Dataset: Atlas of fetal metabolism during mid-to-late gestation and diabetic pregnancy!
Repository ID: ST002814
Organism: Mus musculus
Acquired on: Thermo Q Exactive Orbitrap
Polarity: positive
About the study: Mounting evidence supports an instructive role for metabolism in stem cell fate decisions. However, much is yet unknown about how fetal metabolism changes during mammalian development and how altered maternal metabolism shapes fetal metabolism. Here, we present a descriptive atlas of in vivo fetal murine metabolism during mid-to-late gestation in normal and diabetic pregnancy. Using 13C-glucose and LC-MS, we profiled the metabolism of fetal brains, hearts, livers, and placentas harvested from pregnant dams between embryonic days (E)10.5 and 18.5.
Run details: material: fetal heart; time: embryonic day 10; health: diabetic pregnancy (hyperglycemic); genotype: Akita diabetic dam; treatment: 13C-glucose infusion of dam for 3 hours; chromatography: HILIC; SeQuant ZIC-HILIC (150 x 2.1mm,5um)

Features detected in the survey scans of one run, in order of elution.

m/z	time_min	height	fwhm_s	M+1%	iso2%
171.120	26.22	6.7e3	39	-	-
213.196	26.22	6.4e3	93	-	-
174.185	26.28	7.3e3	50	-	-
257.222	26.28	4.2e3	78	-	-
241.145	26.28	4.0e3	89	-	-
347.196	26.34	4.1e3	75	-	-
186.222	26.40	4.0e4	115	13	-
224.128	26.40	3.8e3	28	-	-
324.144	26.46	4.0e3	212	-	-
213.094	26.63	1.7e4	25	-	-
91.055	26.63	4.6e3	71	-	-
254.150	26.63	4.1e3	42	-	-
371.315	26.63	3.8e3	46	-	-
194.154	26.70	6.6e3	68	-	-
171.120	26.70	6.4e3	28	-	-
138.091	26.70	4.4e3	39	-	-
182.009	26.70	4.3e3	32	-	-
361.175	26.70	4.1e3	74	-	-
388.342	26.70	4.0e3	21	-	-
212.120	26.75	6.1e3	32	-	-
89.072	26.87	3.8e3	50	-	-
212.180	26.93	2.2e4	39	-	-
171.174	26.93	6.9e3	64	-	-
211.144	26.93	4.5e3	241	-	-
171.120	26.99	7.2e3	25	-	-
204.087	26.99	4.4e3	53	-	-
570.458	27.17	4.2e3	39	-	-
212.064	27.23	3.9e4	18	-	-
104.060	27.23	5.2e3	39	-	-
161.117	27.23	4.1e3	39	-	-
212.060	27.28	4.1e4	57	-	-
216.232	27.28	1.1e4	57	-	-
250.105	27.28	4.1e3	53	-	-
294.133	27.34	3.9e3	50	-	-
212.127	27.40	3.6e4	49	-	-
251.128	27.40	5.1e3	39	-	-
230.211	27.40	4.0e3	28	-	-
209.154	27.46	4.1e3	67	-	-
